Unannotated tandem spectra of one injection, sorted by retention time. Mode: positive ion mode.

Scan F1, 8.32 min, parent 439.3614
439.3562=100.0
149.0995=16.3
121.0997=14.2
100.0854=10.6
145.0993=10.6
437.3202=9.6
123.9443=8.9
161.0959=8.5
173.1339=8.5
163.0727=8.2

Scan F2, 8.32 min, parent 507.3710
231.1963=100.0
173.1538=93.0
117.0928=45.9
174.1452=44.7
307.2604=41.2
289.2356=38.8
115.1102=36.5
233.1715=34.1
456.8094=30.6
123.1179=28.2

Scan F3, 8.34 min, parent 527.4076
527.4027=100.0
524.3639=76.6
524.8616=60.0
518.8893=55.4
525.3666=46.3
519.3880=32.0
339.2899=24.9
493.3870=22.6
519.8841=22.0
521.3680=21.1

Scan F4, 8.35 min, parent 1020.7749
1020.7747=100.0
231.1943=4.2
1003.7636=4.2
105.0361=3.5
463.3641=3.5
1018.7628=3.5
289.2379=3.4
406.3232=3.4
1004.7637=3.4
173.1555=3.2

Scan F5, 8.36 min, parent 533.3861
533.3800=100.0
195.1056=4.6
233.1192=3.9
297.2372=3.7
177.1128=3.4
127.0781=3.3
499.4236=3.3
117.1154=3.1
227.2015=3.1
485.3640=3.1

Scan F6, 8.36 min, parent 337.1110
121.1033=100.0
134.0965=81.5
138.0869=81.5
335.1500=81.5
335.2115=66.7

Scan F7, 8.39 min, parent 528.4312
229.1443=100.0
339.2916=97.6
493.3902=59.0
494.3867=24.7
230.1459=17.6
340.2935=17.6
495.4074=14.6
383.3271=13.9
141.1144=10.2
517.8831=10.2

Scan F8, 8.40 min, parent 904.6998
904.6929=100.0
533.3941=9.5
902.6631=8.8
874.8140=8.4
887.6696=8.4
412.3729=8.1
484.3265=8.1
817.9307=7.8
366.2000=7.4
399.8647=7.4

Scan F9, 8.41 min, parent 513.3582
513.3574=100.0
297.2178=40.7
355.2661=12.4
158.0161=8.7
339.2285=8.7
298.2251=7.9
408.3614=7.3
123.0442=6.7
207.1020=6.7
280.1628=6.7

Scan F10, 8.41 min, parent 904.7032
904.6932=100.0
887.6533=13.2
888.6571=11.6
133.0840=9.7
227.1985=9.7
318.2261=8.1
177.1093=7.8
295.2353=7.8
117.0917=7.4
270.1933=7.4

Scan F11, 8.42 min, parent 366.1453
103.0265=100.0
160.0142=86.2
350.3504=82.8
133.0913=75.9
243.0964=75.9
347.2870=75.9
125.0979=72.4
347.3262=72.4
255.2330=68.9
153.1288=55.2

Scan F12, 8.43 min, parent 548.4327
548.4273=100.0
539.9117=47.5
540.4162=44.7
173.1535=28.9
542.3949=27.5
540.9223=16.1
117.0898=15.8
115.1150=14.7
541.4156=14.7
269.7233=13.9

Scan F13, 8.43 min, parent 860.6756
860.6658=100.0
227.2017=20.5
465.3749=14.3
417.2969=11.4
858.6714=9.4
467.3785=9.1
133.0867=8.5
844.6406=8.5
171.1360=8.1
490.3658=8.1

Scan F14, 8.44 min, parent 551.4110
551.4056=100.0
548.9279=80.9
548.4271=66.8
540.4131=58.2
542.3908=48.6
549.4274=34.8
539.9172=28.9
117.0913=22.2
173.1546=21.8
542.8893=20.6

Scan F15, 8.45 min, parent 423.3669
423.3630=100.0
327.2692=93.1
109.1013=48.3
328.2702=31.3
339.2666=27.3
219.1741=27.0
121.1025=23.9
217.1948=21.3
205.1965=17.9
231.2083=17.5

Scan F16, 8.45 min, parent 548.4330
539.9128=100.0
548.4261=92.7
540.4153=54.0
542.3882=23.5
173.1528=21.4
115.1121=16.7
542.8929=15.8
540.9171=12.4
298.7390=11.4
233.1790=10.8

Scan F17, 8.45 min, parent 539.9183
539.9119=100.0
173.1544=41.3
231.1969=41.3
115.1103=30.4
269.7186=21.3
266.2484=17.8
214.1533=17.1
117.0920=16.4
232.1864=15.7
261.2013=15.7

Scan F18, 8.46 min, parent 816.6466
816.6402=100.0
429.2398=30.2
799.6248=10.9
800.6104=7.5
814.6232=7.5
430.2536=6.9
813.5751=6.2
119.0533=5.8
131.0464=5.6
165.1322=5.4

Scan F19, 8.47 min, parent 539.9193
539.9133=100.0
173.1546=95.5
233.1761=47.0
269.7196=37.2
115.1123=29.8
231.1971=29.5
272.1986=29.5
270.2216=27.4
214.1552=25.3
301.2194=22.1

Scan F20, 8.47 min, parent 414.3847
395.3690=100.0
414.3818=51.4
396.3747=43.1
301.1369=41.1
131.0870=33.6
173.1310=28.1
143.0842=26.0
159.1202=25.3
93.0704=21.9
181.1308=20.5

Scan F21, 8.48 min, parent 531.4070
173.1539=100.0
175.1323=47.3
291.2163=42.4
115.1127=40.7
117.0901=35.0
233.1746=33.3
349.2545=30.4
141.1125=28.4
231.1982=23.5
234.1809=21.4

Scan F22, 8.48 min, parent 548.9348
548.9276=100.0
539.9136=94.1
540.4152=74.1
542.3905=45.2
173.1538=43.3
540.9159=32.9
542.8934=24.6
115.1123=18.2
231.1959=16.4
117.0906=16.1

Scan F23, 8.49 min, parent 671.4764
671.4691=100.0
231.1956=15.3
227.2000=13.9
199.1679=12.4
471.2893=11.3
339.3268=10.9
214.1548=9.5
668.4841=9.5
115.0761=9.1
359.4290=9.1

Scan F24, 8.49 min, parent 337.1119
303.3213=100.0
247.1167=95.4
114.0929=86.3
335.1783=86.3
321.3176=77.3

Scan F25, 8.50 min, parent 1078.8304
1078.8188=100.0
173.1548=4.8
115.1114=3.3
231.1961=2.4
117.0919=2.1
1061.7937=2.0
1062.7965=1.8
116.1153=1.7
347.2780=1.6
1063.7999=1.3

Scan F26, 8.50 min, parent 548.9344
539.9130=100.0
548.9275=90.7
540.4142=58.1
173.1542=38.5
542.3923=26.4
269.7208=22.8
540.9175=20.0
115.1122=18.0
117.0917=17.7
214.1546=16.8

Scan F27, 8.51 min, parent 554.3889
551.4064=100.0
554.3846=46.1
550.9059=39.9
551.9079=38.6
543.3939=20.2
552.4077=17.4
542.3906=16.4
542.8920=15.4
243.1750=11.9
173.1551=11.2

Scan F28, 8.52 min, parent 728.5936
728.5849=100.0
711.5647=24.0
337.1064=22.4
365.1374=14.1
459.2794=11.8
338.1144=10.2
336.8370=8.9
712.5671=8.9
228.2034=8.6
221.1439=7.9

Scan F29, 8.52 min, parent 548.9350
539.9134=100.0
540.4150=91.4
548.9282=91.0
173.1537=39.4
542.3910=39.0
540.9141=27.9
542.8906=27.0
115.1123=25.5
117.0909=19.8
231.1956=18.7

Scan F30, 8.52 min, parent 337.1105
316.1369=100.0
335.2344=100.0

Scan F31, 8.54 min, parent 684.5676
684.5593=100.0
667.5355=25.2
668.5406=10.8
245.1399=6.2
221.1418=5.6
385.3693=5.6
415.2532=5.5
133.0855=5.3
283.2661=4.9
309.1905=4.7

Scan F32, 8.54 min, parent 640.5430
640.5367=100.0
623.5052=49.6
624.5129=17.3
133.0882=14.0
177.1145=13.2
341.3484=11.1
115.1101=9.9
371.2279=7.3
255.2316=6.9
134.0899=6.1

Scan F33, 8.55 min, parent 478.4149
397.3299=100.0
398.3304=35.5
227.2029=18.3
171.1377=14.1
277.1469=14.1
478.4176=12.2
443.3882=11.1
239.1497=9.9
175.1146=9.2
331.7119=9.2

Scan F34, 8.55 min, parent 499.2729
499.2685=100.0
497.3645=45.3
355.2592=21.8
331.2242=17.9
439.3095=15.0
482.4598=10.7
252.2024=10.3
277.9244=10.3
142.9391=9.4
280.2693=9.4

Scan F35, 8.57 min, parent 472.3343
375.3463=100.0
376.3537=27.4
151.0968=21.0
392.3703=10.5
377.3440=6.8
269.2857=5.8
143.1056=5.3
250.9097=5.1
245.2357=4.9
226.2137=4.5

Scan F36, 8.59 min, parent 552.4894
535.4580=100.0
552.4840=64.0
536.4590=32.3
283.1746=29.3
537.4653=18.7
177.1124=13.2
133.0870=12.6
341.3442=10.0
386.3682=7.3
173.1550=6.8

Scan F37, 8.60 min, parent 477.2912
397.3278=100.0
398.3308=36.7
175.1436=8.3
189.0964=8.3
259.2444=8.3
399.3282=8.3
270.8637=8.0
349.1904=8.0
461.3590=8.0
163.1581=7.6

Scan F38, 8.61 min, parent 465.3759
465.3725=100.0
447.4028=19.7
195.1258=9.1
463.3632=7.1
448.4117=6.7
227.1385=5.3
143.1079=5.1
196.1283=5.1
417.3617=5.1
269.1812=4.9

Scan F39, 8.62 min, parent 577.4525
577.4490=100.0
568.9301=46.9
569.4330=19.3
173.1528=16.2
174.1530=15.5
117.0919=14.0
571.4091=14.0
569.9388=11.4
571.9131=11.4
231.2009=10.2

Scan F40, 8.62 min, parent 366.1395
366.1378=100.0
111.1203=19.6
227.1745=16.7
91.0560=15.9
138.1336=15.9
147.1146=15.9
243.1048=15.9
348.0729=15.9
159.1176=13.8
283.1457=13.8

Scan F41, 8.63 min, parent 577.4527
577.4468=100.0
568.9344=68.1
569.4365=51.5
173.1515=19.4
571.9153=15.0
569.9375=12.0
115.1108=11.7
269.7208=11.3
575.4863=8.4
327.7593=8.2

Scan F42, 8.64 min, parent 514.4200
514.4151=100.0
419.3701=39.1
330.8365=26.4
369.0858=26.4
178.1083=25.3
355.2575=25.3
512.3422=25.3
378.1975=24.1
99.0459=23.0
177.0961=23.0

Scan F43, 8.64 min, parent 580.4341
577.4468=100.0
580.4274=63.8
577.9481=55.8
578.4509=42.1
568.9302=34.0
569.4343=25.5
569.9370=20.2
571.4151=13.5
173.1525=12.4
231.1967=12.4

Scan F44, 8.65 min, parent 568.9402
173.1536=100.0
568.9319=94.3
231.1980=51.7
269.7216=31.4
115.1117=27.8
233.1760=25.2
298.7381=23.6
117.0918=20.3
175.1365=16.9
174.1582=15.8

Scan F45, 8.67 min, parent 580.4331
580.4278=100.0
577.9489=64.8
577.4479=56.3
568.9355=31.3
578.4500=31.2
569.4352=29.1
173.1540=26.3
571.4127=17.9
571.9114=13.1
569.9382=12.0

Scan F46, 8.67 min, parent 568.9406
173.1539=100.0
568.9366=94.9
115.1117=69.8
231.1958=48.5
269.7193=43.5
298.7410=31.0
117.0913=29.1
174.1568=28.5
272.1985=27.4
270.2217=22.2

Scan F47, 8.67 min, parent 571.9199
173.1543=100.0
568.9352=83.0
569.4357=60.0
214.1568=55.2
233.1752=54.9
569.9338=54.1
115.1129=50.1
241.2013=49.0
571.9193=49.0
231.1950=46.0

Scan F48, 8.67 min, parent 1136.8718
1136.8574=100.0
115.1101=10.9
231.1905=6.8
309.2780=4.4
597.4689=4.4
117.0929=4.1
157.1276=4.1
234.1675=4.1
605.5289=3.9
915.2870=3.9

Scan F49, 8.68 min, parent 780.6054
173.1539=100.0
255.2330=58.2
231.1948=55.3
337.0986=52.4
227.1995=50.5
256.2352=49.5
117.0909=41.8
233.1777=37.9
115.1103=34.0
525.7807=33.0

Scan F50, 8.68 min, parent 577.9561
577.9489=100.0
568.9335=79.0
569.4341=49.2
173.1543=27.3
571.4114=22.3
569.9366=18.0
269.7200=14.5
231.1965=12.3
115.1121=10.3
571.9131=9.8

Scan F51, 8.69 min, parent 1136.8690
1136.8582=100.0
117.0874=5.6
115.1101=4.1
177.0907=3.9
348.2769=3.9
543.2997=3.9
1134.7465=3.9
128.9519=3.7
198.9365=3.7
348.8671=3.7

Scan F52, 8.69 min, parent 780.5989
780.5905=100.0
227.2015=20.4
115.1119=18.6
337.1062=16.6
255.2318=15.5
365.1360=13.0
173.1526=10.1
117.0912=9.9
772.0818=9.9
233.1744=9.0

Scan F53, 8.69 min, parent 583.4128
580.4268=100.0
579.9259=65.4
580.9272=49.7
583.4056=36.4
581.4285=16.7
571.9108=15.7
173.1541=14.5
571.4106=10.6
115.1110=7.6
214.1541=6.9

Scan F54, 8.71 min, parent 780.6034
780.5927=100.0
227.2001=31.9
255.2342=26.0
115.1112=19.8
173.1555=19.2
256.2370=15.2
117.0913=12.9
337.1059=12.1
365.1395=11.0
772.0786=9.2

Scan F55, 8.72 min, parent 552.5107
227.2017=100.0
314.2695=51.5
534.4891=49.3
277.2141=45.0
125.0979=37.9
266.2480=37.2
295.2263=37.2
280.2625=36.4
173.1183=28.6
228.2057=27.9

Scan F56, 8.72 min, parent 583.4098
580.4268=100.0
579.9246=82.3
580.9279=73.9
583.4056=39.1
581.4331=33.7
572.4174=15.0
571.9142=14.4
173.1545=13.9
571.4140=11.9
214.1568=11.6

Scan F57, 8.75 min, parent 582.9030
580.4263=100.0
579.9243=91.4
582.9034=64.8
580.9275=58.2
571.9127=22.8
571.4146=17.4
173.1558=12.1
243.1763=11.8
572.4125=10.6
214.1566=8.6

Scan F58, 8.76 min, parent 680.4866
663.4507=100.0
664.4544=86.9
383.1403=74.4
227.2024=47.0
439.2040=45.5
365.1366=22.9
327.0752=21.4
495.2644=21.1
384.1433=20.3
665.4488=17.7

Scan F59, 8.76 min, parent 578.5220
173.1536=100.0
214.1564=46.4
227.2015=38.6
117.0908=34.7
231.1940=34.3
115.1112=24.1
185.1335=23.5
175.1360=20.1
272.1995=18.7
291.2163=18.7

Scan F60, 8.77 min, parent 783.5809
781.0933=100.0
780.5917=66.7
781.5955=48.6
783.5723=44.4
173.1533=13.4
115.1121=8.6
117.0924=6.8
365.1338=6.3
174.1544=5.8
289.2329=4.9

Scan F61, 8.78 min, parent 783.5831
780.5944=100.0
781.0948=99.9
783.5759=73.5
781.5977=52.5
365.1321=18.3
115.1120=17.1
173.1536=15.2
231.1981=10.7
233.1761=9.0
255.2296=8.1

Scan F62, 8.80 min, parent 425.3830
425.3782=100.0
409.3448=38.6
119.0861=21.2
177.1620=20.7
159.1174=20.2
191.1809=19.4
109.0992=18.2
408.3779=15.5
189.1649=14.7
231.2097=14.5

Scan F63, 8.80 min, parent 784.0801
781.0934=100.0
781.5970=99.4
780.5891=64.9
784.0773=49.3
365.1361=29.8
173.1538=22.1
115.1120=19.5
782.0960=17.0
117.0905=12.6
233.1804=7.4

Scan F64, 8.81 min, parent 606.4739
606.4689=100.0
597.9545=31.5
115.1118=15.4
600.4368=12.4
598.4542=11.9
117.0940=10.3
173.1546=9.9
298.7413=9.0
337.2438=9.0
175.1295=8.7

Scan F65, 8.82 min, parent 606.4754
606.4670=100.0
597.9530=38.3
598.4538=15.6
117.0907=13.6
173.1540=8.9
115.1122=8.2
233.1743=7.1
598.9609=6.8
600.9261=5.7
465.3685=5.6

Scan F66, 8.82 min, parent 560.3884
463.4023=100.0
480.4254=70.2
464.4021=36.5
141.1146=33.6
133.0889=19.3
231.2015=18.1
481.4310=13.9
557.4358=13.9
173.1556=12.6
298.7367=10.5

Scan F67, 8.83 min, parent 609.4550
606.4683=100.0
606.9695=78.0
607.4715=61.2
598.4533=28.3
173.1531=26.1
597.9551=22.5
423.3586=19.3
117.0912=18.6
600.9268=15.7
231.1941=13.5

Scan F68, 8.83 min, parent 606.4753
606.4681=100.0
597.9540=17.3
598.4575=16.4
173.1541=8.2
600.4305=8.0
598.9629=6.6
117.0922=4.5
115.1132=4.4
231.1974=4.2
600.9400=4.2

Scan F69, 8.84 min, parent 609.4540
606.4670=100.0
609.4492=95.8
606.9699=87.3
607.4706=63.9
597.9532=40.8
598.4555=31.9
423.3626=30.3
173.1544=25.4
115.1124=18.2
600.9333=16.9

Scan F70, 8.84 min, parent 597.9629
597.9545=100.0
173.1541=65.5
115.1116=52.8
231.1956=40.5
233.1783=32.4
289.2384=31.3
141.1147=29.6
298.7445=28.5
117.0917=19.7
175.1340=18.7

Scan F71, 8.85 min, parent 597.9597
597.9554=100.0
173.1537=72.2
115.1121=48.3
269.7202=30.8
141.1142=26.2
231.1957=17.3
272.1944=16.4
233.1766=15.3
327.7653=13.9
175.1363=13.7

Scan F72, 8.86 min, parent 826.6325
227.2015=100.0
826.6221=63.7
228.2042=20.1
309.2828=12.5
809.5967=7.6
810.6072=7.0
189.1119=5.5
720.1205=5.5
255.2378=5.3
95.0836=4.6

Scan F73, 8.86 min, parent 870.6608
227.2015=100.0
870.6501=83.0
228.2044=14.6
868.1577=13.4
868.6555=13.4
173.1540=13.0
233.1753=10.6
272.1962=10.4
853.6252=10.2
231.1963=9.6

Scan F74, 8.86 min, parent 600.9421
597.9561=100.0
598.4556=98.1
173.1547=81.8
598.9571=62.1
115.1120=47.1
141.1137=45.5
117.0926=40.9
524.4539=38.5
243.1761=35.8
233.1779=34.4

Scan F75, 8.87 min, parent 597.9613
597.9548=100.0
173.1543=73.0
269.7214=32.9
231.1955=31.2
298.7401=27.2
233.1750=25.1
115.1118=23.5
327.7629=21.2
141.1142=20.2
117.0907=18.7

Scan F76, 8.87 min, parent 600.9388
173.1534=100.0
598.4561=62.2
597.9548=57.3
231.1964=47.1
598.9591=31.9
141.1140=31.1
298.7422=30.0
233.1739=29.4
214.1525=26.0
243.1770=25.8

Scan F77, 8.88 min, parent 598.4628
173.1539=100.0
231.1952=62.8
115.1127=51.7
233.1751=43.3
175.1321=33.4
289.2360=33.4
117.0917=29.4
347.2765=20.1
214.1566=19.1
174.1553=16.5

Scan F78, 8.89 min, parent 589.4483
173.1530=100.0
233.1713=45.9
115.1133=30.4
175.1308=29.0
291.2155=28.2
117.0916=25.2
231.1949=24.8
295.2308=17.3
232.1839=15.4
445.3160=15.4

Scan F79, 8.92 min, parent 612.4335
609.4473=100.0
608.9448=94.9
609.9484=60.5
612.4259=33.9
610.4500=25.5
600.9310=11.4
600.4305=10.9
173.1523=9.7
243.1778=7.3
214.1575=6.7

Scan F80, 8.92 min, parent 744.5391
744.5286=100.0
543.3481=12.6
227.1996=7.0
740.5443=5.6
741.5785=5.2
97.1084=5.0
175.0961=4.8
572.4181=4.3
203.1847=4.1
441.2513=4.1

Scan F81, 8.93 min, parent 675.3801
675.3729=100.0
555.4249=16.1
556.4312=9.7
177.1093=7.9
221.0760=6.6
228.2035=6.6
309.1303=6.6
596.5120=5.8
609.3021=5.8
307.2709=5.6

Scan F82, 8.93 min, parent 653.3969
573.4337=100.0
574.4378=28.6
575.4398=18.5
611.4203=13.0
337.1084=11.7
651.5574=10.7
570.4841=8.1
651.4202=8.1
166.0865=7.8
173.1575=7.8

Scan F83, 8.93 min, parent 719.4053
719.3956=100.0
599.4446=25.8
283.2672=21.4
265.2598=18.3
309.2809=12.5
717.4918=9.4
227.2036=8.6
264.1846=8.3
617.0559=8.3
479.3165=8.1

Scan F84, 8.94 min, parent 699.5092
699.5020=100.0
617.4594=19.9
618.4639=12.9
309.2820=9.3
227.1967=7.0
573.4337=6.5
199.1694=5.9
500.3316=5.4
229.2059=5.1
624.4058=5.1

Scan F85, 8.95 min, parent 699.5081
699.5031=100.0
617.4562=21.6
618.4627=10.8
573.4275=5.5
227.2020=5.4
309.2809=3.3
500.3247=3.1
696.5490=3.1
697.4663=3.1
639.4552=3.0

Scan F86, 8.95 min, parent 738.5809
227.2013=100.0
738.5704=43.2
228.2033=23.3
309.2802=16.7
721.5435=12.4
722.5505=7.6
255.2310=5.8
199.1705=5.4
617.4588=5.3
256.2401=4.3

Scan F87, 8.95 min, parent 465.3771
465.3710=100.0
227.1976=7.1
463.3497=7.1
172.1376=5.3
225.0431=5.1
103.0750=4.7
210.0117=4.7
311.9236=4.7
346.6762=4.7
382.2137=4.7

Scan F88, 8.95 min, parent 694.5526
227.2003=100.0
617.4591=39.2
694.5448=30.5
612.5052=28.0
613.4996=22.7
228.2024=22.5
618.4614=21.4
677.5236=14.0
571.4698=9.9
595.4724=9.5

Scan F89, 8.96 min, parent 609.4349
173.1538=100.0
214.1567=56.5
231.1968=49.9
115.1120=37.6
243.1762=35.5
233.1750=29.3
289.2361=23.7
175.1351=16.3
405.3210=16.1
272.1969=15.6

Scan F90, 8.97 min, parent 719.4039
719.3994=100.0
599.4457=28.1
309.2794=17.8
715.4657=8.9
227.2035=7.8
281.2542=7.2
716.4811=7.0
135.1197=6.6
283.1115=6.6
283.2655=6.6

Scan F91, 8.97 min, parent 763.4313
763.4255=100.0
643.4758=30.1
644.4767=9.0
227.1986=5.4
662.4933=5.4
760.5370=4.9
283.2711=4.1
255.2344=3.8
287.1497=3.8
309.2727=3.8

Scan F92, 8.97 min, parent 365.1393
365.1362=100.0
243.0953=4.7
345.2192=3.2
167.1824=3.1
252.8787=3.1
306.2055=3.1
107.9700=2.8
112.0865=2.6
347.3132=2.6
363.1830=2.5

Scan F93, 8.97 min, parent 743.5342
743.5283=100.0
661.4844=31.5
617.4549=19.9
227.2006=18.8
741.1298=12.0
662.5036=9.4
739.5845=8.9
741.5643=8.4
297.2236=7.2
228.2057=6.5

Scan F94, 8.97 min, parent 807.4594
807.4496=100.0
687.5031=28.2
688.4977=10.8
706.5305=9.2
141.1172=4.6
707.5152=4.3
189.1666=4.0
397.3364=4.0
805.5601=4.0
291.2170=3.7

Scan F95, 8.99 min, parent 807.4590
807.4498=100.0
687.4991=28.7
706.5156=10.5
688.5035=9.7
804.5416=8.0
689.5227=6.8
283.2698=6.2
805.5743=5.5
708.5076=5.2
309.2792=4.9

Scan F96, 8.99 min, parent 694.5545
227.2003=100.0
612.5044=16.1
677.5244=14.8
694.5451=14.6
617.4565=12.3
228.2039=11.8
613.5163=10.9
309.2779=10.7
133.0861=8.6
678.5231=7.7

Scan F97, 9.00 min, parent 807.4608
807.4522=100.0
687.5059=26.9
688.5044=14.2
365.1330=7.8
805.5927=7.4
227.1953=7.2
171.1364=7.0
270.7065=6.6
706.5101=6.6
309.2824=6.1

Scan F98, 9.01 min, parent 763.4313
763.4241=100.0
643.4772=47.4
644.4794=32.9
662.4808=22.6
142.9391=15.4
309.2772=15.0
663.4838=15.0
173.1521=13.7
175.1315=13.7
107.0735=12.4

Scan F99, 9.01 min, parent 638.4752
635.4855=100.0
635.9922=80.8
638.4702=68.2
636.4949=41.7
626.9756=25.5
627.4785=18.1
173.1534=15.2
115.1139=13.0
405.3295=12.8
175.1335=10.7

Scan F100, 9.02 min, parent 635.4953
635.4894=100.0
626.9775=18.9
627.4769=12.3
173.1540=9.7
627.9765=5.7
629.4520=5.6
231.1956=4.1
628.4778=3.9
117.0918=3.7
115.1122=3.6

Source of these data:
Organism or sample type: Homo sapiens
Acquired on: maXis
Run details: material: skin swab
Title: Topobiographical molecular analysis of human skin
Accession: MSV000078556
